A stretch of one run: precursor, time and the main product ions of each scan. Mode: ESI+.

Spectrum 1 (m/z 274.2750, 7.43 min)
msms <- data.frame(masses = c(106.0858, 256.2628, 274.2732),
  heights = c(7, 14, 999))

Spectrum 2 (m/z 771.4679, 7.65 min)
msms <- data.frame(masses = c(62.9214, 64.0921, 66.9255, 104.0849, 107.9586, 127.9735, 157.0383, 305.7160, 398.8497, 406.8911, 424.1042, 437.1704, 480.2914, 509.0174, 521.7968, 675.4282, 693.4384, 710.4528, 711.4457, 753.4655, 771.4673),
  heights = c(17, 16, 14, 16, 16, 17, 16, 17, 16, 17, 17, 16, 19, 18, 17, 18, 112, 57, 418, 59, 999))

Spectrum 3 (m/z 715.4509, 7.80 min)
msms <- data.frame(masses = c(58.8923, 85.0541, 88.0611, 101.9577, 186.1349, 196.1688, 197.1703, 231.9977, 232.8477, 240.2908, 263.2943, 288.2931, 294.1344, 341.9246, 407.1189, 421.2661, 447.3208, 491.3466, 501.3363, 519.3487, 561.3950, 627.4025, 639.4742, 645.4070, 679.4350, 680.4319, 697.4391, 698.4432, 715.4506),
  heights = c(7, 8, 7, 8, 9, 64, 9, 8, 9, 8, 9, 9, 10, 8, 8, 12, 9, 20, 9, 17, 8, 15, 9, 43, 13, 24, 87, 124, 999))

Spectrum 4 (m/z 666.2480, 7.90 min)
msms <- data.frame(masses = c(104.1065, 105.0694, 142.0858, 386.2166, 387.2205, 480.2946, 481.2979, 538.3358, 539.3391, 540.3416, 666.2439),
  heights = c(12, 11, 30, 20, 13, 17, 13, 745, 999, 139, 16))

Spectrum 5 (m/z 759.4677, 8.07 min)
msms <- data.frame(masses = c(57.9854, 66.0039, 74.0725, 76.8976, 89.0322, 90.9214, 153.9823, 190.8575, 192.9070, 332.9193, 338.0421, 355.0737, 400.8672, 437.2957, 564.2187, 679.6430, 681.4417, 698.4465, 699.4445, 741.4515, 759.4674),
  heights = c(8, 8, 10, 8, 9, 10, 11, 10, 11, 9, 10, 9, 10, 9, 10, 10, 33, 27, 132, 39, 999))

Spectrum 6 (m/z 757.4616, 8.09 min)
msms <- data.frame(masses = c(149.9903, 160.1385, 171.9739, 177.8087, 248.8090, 308.2219, 336.2566, 340.9086, 614.8492, 662.4277, 679.4400, 680.4349, 692.8861, 697.4398, 698.4423, 699.4531, 717.1552, 739.4600, 740.4537, 741.4594, 757.4609),
  heights = c(9, 8, 9, 9, 10, 25, 9, 9, 13, 25, 22, 66, 9, 96, 216, 24, 8, 31, 105, 12, 999))

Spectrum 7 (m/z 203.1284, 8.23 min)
msms <- data.frame(masses = c(119.0848, 133.1008, 143.0851, 147.0800, 147.1165, 157.1006, 159.1158, 161.0953, 161.1316, 175.0743, 175.1110, 185.0953, 185.1312),
  heights = c(261, 488, 663, 320, 536, 657, 296, 687, 309, 547, 999, 556, 383))

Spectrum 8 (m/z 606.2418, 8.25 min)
msms <- data.frame(masses = c(214.1596, 216.1731, 228.1744, 229.1818, 230.1855, 256.2053, 257.2086, 352.2990, 353.3011, 434.3398, 435.3449, 464.3167, 478.3302, 479.3339, 480.3392, 562.2523, 563.2542, 606.2418),
  heights = c(7, 7, 8, 129, 31, 78, 15, 15, 7, 32, 16, 7, 237, 126, 13, 17, 7, 999))

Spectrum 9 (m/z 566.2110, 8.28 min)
msms <- data.frame(masses = c(148.1116, 197.1321, 209.1315, 211.1475, 223.1478, 224.1542, 225.1632, 237.1631, 240.1739, 254.1896, 322.2520, 420.2881, 438.2987, 439.3077, 548.3953, 566.2092),
  heights = c(84, 62, 64, 122, 103, 66, 196, 151, 172, 141, 120, 145, 576, 69, 90, 999))

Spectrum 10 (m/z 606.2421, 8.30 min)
msms <- data.frame(masses = c(102.9554, 107.0850, 119.8475, 125.1120, 128.0700, 129.0737, 146.0808, 146.1047, 149.0964, 155.0844, 167.9986, 171.1161, 229.1814, 231.9100, 243.1374, 256.2053, 286.0714, 322.0566, 352.2997, 376.8483, 434.3422, 478.3298, 479.3396, 488.3299, 505.3314, 506.3338, 526.3801, 537.3763, 555.3846, 556.3870, 562.2589, 572.4007, 573.3957, 574.3986, 588.3299, 606.2379),
  heights = c(9, 13, 9, 10, 89, 26, 14, 10, 9, 9, 9, 10, 121, 9, 10, 52, 10, 10, 12, 10, 34, 259, 28, 15, 41, 41, 16, 10, 41, 53, 22, 11, 269, 545, 11, 999))

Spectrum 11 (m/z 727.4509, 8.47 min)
msms <- data.frame(masses = c(61.9481, 85.1065, 87.0664, 104.1061, 119.0858, 203.9436, 220.2312, 302.1762, 371.3655, 375.2690, 387.2669, 405.2713, 485.2163, 546.3493, 641.3950, 659.4098, 677.4134, 678.4246, 692.8420, 695.4235, 696.4263, 709.4517, 727.4570),
  heights = c(12, 12, 13, 12, 16, 14, 16, 15, 16, 23, 37, 77, 13, 24, 28, 44, 246, 61, 14, 999, 217, 35, 391))

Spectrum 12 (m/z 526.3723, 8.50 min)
msms <- data.frame(masses = c(73.0643, 85.0645, 89.0590, 95.0483, 111.0792, 115.0748, 135.0805, 137.0953, 139.0740, 145.0852, 147.1160, 149.0953, 153.0541, 163.0754, 165.0908, 183.1735, 187.1106, 189.0895, 195.1383, 205.1213, 223.1328, 229.1795, 243.1583, 255.1584, 256.2059, 266.2102, 274.7343, 284.2217, 315.1613, 398.3034, 428.3166, 439.1567, 476.2098, 508.3018, 508.3614, 526.3755),
  heights = c(170, 23, 17, 21, 16, 45, 25, 14, 25, 414, 15, 15, 15, 21, 25, 36, 22, 14, 16, 55, 46, 82, 23, 120, 21, 132, 15, 34, 15, 183, 17, 15, 15, 66, 678, 999))

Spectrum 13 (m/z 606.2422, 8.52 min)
msms <- data.frame(masses = c(214.1582, 216.1742, 228.1734, 229.1816, 230.1849, 256.2050, 257.2086, 338.2831, 352.2984, 353.3036, 420.3231, 434.3403, 435.3457, 436.3504, 464.3137, 478.3297, 479.3362, 480.3407, 562.2518, 563.2542, 606.2411),
  heights = c(8, 13, 10, 142, 26, 115, 27, 10, 22, 10, 5, 32, 24, 6, 12, 43, 55, 15, 39, 15, 999))

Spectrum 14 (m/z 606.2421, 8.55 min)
msms <- data.frame(masses = c(214.1576, 216.1738, 228.1730, 229.1817, 230.1850, 256.2050, 257.2085, 338.2833, 352.2979, 434.3401, 435.3478, 464.3142, 478.3300, 479.3359, 480.3425, 562.2516, 563.2554, 606.2402),
  heights = c(8, 13, 9, 139, 32, 120, 26, 7, 18, 28, 26, 12, 44, 55, 19, 44, 15, 999))

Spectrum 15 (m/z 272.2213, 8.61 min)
msms <- data.frame(masses = c(271.0489, 271.3181, 272.0612, 272.1179, 272.2365, 272.2955, 272.3212),
  heights = c(20, 100, 914, 64, 36, 65, 999))

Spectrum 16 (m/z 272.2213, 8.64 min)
msms <- data.frame(masses = c(189.9814),
  heights = c(999))

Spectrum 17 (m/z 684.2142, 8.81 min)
msms <- data.frame(masses = c(132.1012, 190.1064, 192.1230, 346.1848, 347.1889, 360.2011, 373.2083, 386.2166, 387.2196, 400.2337, 426.2480, 427.2521, 466.2768, 467.2885, 520.3251, 521.3282, 522.3405, 523.3439, 556.3013, 557.3061, 648.2398, 684.2223),
  heights = c(27, 13, 12, 56, 23, 14, 12, 59, 19, 10, 50, 18, 19, 11, 999, 592, 349, 191, 53, 29, 13, 28))

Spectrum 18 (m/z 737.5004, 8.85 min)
msms <- data.frame(masses = c(737.4993),
  heights = c(999))

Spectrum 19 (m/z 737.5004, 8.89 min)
msms <- data.frame(masses = c(737.4999),
  heights = c(999))

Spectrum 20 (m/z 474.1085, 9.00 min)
msms <- data.frame(masses = c(91.0568, 114.0727, 250.0753, 326.9632, 344.9751, 362.9857, 367.9920, 399.0076, 415.0351, 433.0456, 458.0788, 474.1064),
  heights = c(305, 62, 30, 57, 915, 50, 75, 29, 999, 128, 38, 154))

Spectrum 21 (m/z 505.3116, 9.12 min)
msms <- data.frame(masses = c(81.0698, 85.0643, 93.0698, 95.0850, 107.0485, 107.0849, 109.0642, 109.1005, 121.1005, 123.0802, 125.0953, 133.1003, 137.0962, 139.0749, 145.1009, 147.0806, 149.0956, 149.1313, 157.1010, 159.1155, 161.0957, 161.1308, 171.1166, 177.0890, 199.1117, 205.1221, 207.1003, 225.1639, 229.1225, 229.1588, 298.3340, 445.2368, 473.2185, 487.2472, 487.3084, 505.3171),
  heights = c(10, 10, 9, 10, 8, 13, 10, 12, 12, 9, 9, 11, 8, 11, 7, 8, 10, 9, 8, 8, 10, 9, 10, 9, 9, 9, 7, 8, 8, 8, 8, 10, 12, 9, 10, 999))

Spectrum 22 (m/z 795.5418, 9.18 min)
msms <- data.frame(masses = c(795.3569, 795.4156, 795.5404),
  heights = c(28, 30, 999))

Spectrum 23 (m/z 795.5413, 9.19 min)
msms <- data.frame(masses = c(795.5403),
  heights = c(999))

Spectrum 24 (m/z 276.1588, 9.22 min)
msms <- data.frame(masses = c(220.0971, 276.1584),
  heights = c(6, 999))

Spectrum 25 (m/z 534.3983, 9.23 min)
msms <- data.frame(masses = c(83.0848, 97.1005, 208.1693, 227.2363, 282.2052, 491.2239, 516.3675, 517.3707, 534.4004),
  heights = c(6, 7, 10, 9, 7, 8, 13, 23, 999))

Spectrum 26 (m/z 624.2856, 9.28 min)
msms <- data.frame(masses = c(156.1015, 416.2515, 434.2625, 452.2674, 490.2883, 507.3055, 508.2992, 524.3100, 525.3150, 526.3099, 527.3130, 532.2391, 544.3243, 550.2950, 588.2639, 606.2754, 624.2856),
  heights = c(49, 11, 46, 18, 58, 21, 194, 28, 211, 999, 50, 25, 10, 14, 44, 106, 345))

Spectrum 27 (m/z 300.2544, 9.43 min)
msms <- data.frame(masses = c(152.0216, 226.1287, 240.1438, 268.1374, 268.1766, 268.2259, 277.0050, 282.1535, 285.1267, 287.9987),
  heights = c(262, 423, 435, 410, 358, 999, 389, 493, 345, 640))

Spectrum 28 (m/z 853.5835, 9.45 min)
msms <- data.frame(masses = c(853.5817),
  heights = c(999))

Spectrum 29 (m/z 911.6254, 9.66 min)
msms <- data.frame(masses = c(911.6234),
  heights = c(999))

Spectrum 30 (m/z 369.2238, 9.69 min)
msms <- data.frame(masses = c(141.0655, 142.0493, 159.0763, 309.1836, 324.3254, 337.1786, 369.2248),
  heights = c(7, 9, 8, 6, 167, 7, 999))

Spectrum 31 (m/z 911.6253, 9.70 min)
msms <- data.frame(masses = c(911.6243),
  heights = c(999))

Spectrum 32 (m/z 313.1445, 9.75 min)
msms <- data.frame(masses = c(91.0537, 95.0848, 109.1007, 111.0800, 123.1164, 133.1009, 135.1165, 143.0848, 147.1161, 149.0228, 167.0338, 185.0958, 197.1319, 211.1118, 211.1480, 217.1944, 218.1293, 229.0855, 235.2043, 239.1420, 239.1797, 245.1911, 253.1223, 253.1582, 253.1959, 257.1544, 263.1997, 267.1753, 271.1719, 281.1548, 281.1866, 285.1498, 285.1854, 295.1711, 295.2059, 313.1481),
  heights = c(999, 14, 11, 17, 11, 13, 12, 12, 12, 637, 14, 13, 10, 11, 16, 16, 15, 13, 26, 18, 12, 11, 13, 24, 15, 13, 64, 11, 12, 26, 21, 12, 21, 17, 13, 62))

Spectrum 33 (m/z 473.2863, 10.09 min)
msms <- data.frame(masses = c(117.0543, 455.2763, 473.2874),
  heights = c(9, 7, 999))

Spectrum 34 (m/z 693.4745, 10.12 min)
msms <- data.frame(masses = c(149.0954, 693.4756),
  heights = c(13, 999))

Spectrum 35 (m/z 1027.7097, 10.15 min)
msms <- data.frame(masses = c(63.9778, 76.9277, 84.0276, 105.0934, 139.9156, 152.9142, 279.2285, 320.8858, 470.9767, 476.0082, 593.7028, 752.0848, 1027.7074),
  heights = c(7, 7, 7, 7, 7, 9, 7, 7, 7, 8, 7, 7, 999))

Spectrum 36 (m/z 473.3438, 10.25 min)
msms <- data.frame(masses = c(472.3303, 473.2881, 473.3431),
  heights = c(9, 106, 999))

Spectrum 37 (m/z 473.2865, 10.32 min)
msms <- data.frame(masses = c(69.0698, 83.0852, 93.0698, 95.0851, 97.1009, 105.0695, 107.0849, 109.1007, 111.1164, 119.0847, 121.1005, 123.1162, 131.0846, 133.1007, 135.0796, 135.1161, 137.0956, 137.1320, 139.0745, 143.0701, 145.1008, 147.1163, 149.1317, 161.1317, 195.1372, 235.1305, 236.1336, 271.2456, 315.1576, 345.2195, 346.2840, 392.2886, 395.2933, 455.3568, 456.0008, 473.2892),
  heights = c(11, 20, 11, 14, 13, 12, 15, 28, 11, 13, 17, 20, 11, 15, 14, 19, 14, 12, 12, 13, 12, 12, 12, 15, 17, 23, 13, 12, 18, 12, 16, 18, 12, 13, 11, 999))

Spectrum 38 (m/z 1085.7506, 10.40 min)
msms <- data.frame(masses = c(51.0472, 56.0369, 64.9006, 64.9069, 79.8801, 88.0214, 101.9534, 105.9220, 125.1258, 177.9294, 197.8345, 239.0941, 253.8202, 360.8369, 403.7256, 558.5847, 565.1867, 572.4791, 706.1976, 746.1782, 842.0474, 1044.5060, 1085.7502),
  heights = c(12, 11, 11, 11, 12, 12, 12, 12, 12, 13, 12, 14, 12, 13, 14, 12, 14, 14, 14, 14, 14, 12, 999))

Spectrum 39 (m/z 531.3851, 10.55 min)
msms <- data.frame(masses = c(530.3737, 531.3238, 531.3853),
  heights = c(515, 57, 999))

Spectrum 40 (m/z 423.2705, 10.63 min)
msms <- data.frame(masses = c(87.0442, 95.0854, 107.0855, 109.1007, 117.0545, 119.0853, 121.1005, 123.1162, 133.1012, 135.1166, 145.1011, 147.1168, 149.1323, 159.1171, 169.0475, 173.1321, 183.0620, 183.1172, 187.1475, 225.1100, 227.1434, 243.1397, 247.1482, 267.1760, 274.0356, 317.2491, 329.0550, 331.2626, 349.2328, 359.2599, 363.2504, 363.2918, 391.2673, 405.2815, 405.3174, 423.2661),
  heights = c(7, 11, 9, 19, 7, 8, 12, 13, 10, 11, 7, 7, 8, 8, 7, 10, 19, 7, 7, 8, 7, 7, 8, 9, 7, 8, 7, 8, 11, 11, 13, 7, 7, 11, 11, 999))

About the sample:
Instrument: Q Exactive
Study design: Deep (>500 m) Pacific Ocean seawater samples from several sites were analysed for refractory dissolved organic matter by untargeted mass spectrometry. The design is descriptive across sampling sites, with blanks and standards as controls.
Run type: standard
Data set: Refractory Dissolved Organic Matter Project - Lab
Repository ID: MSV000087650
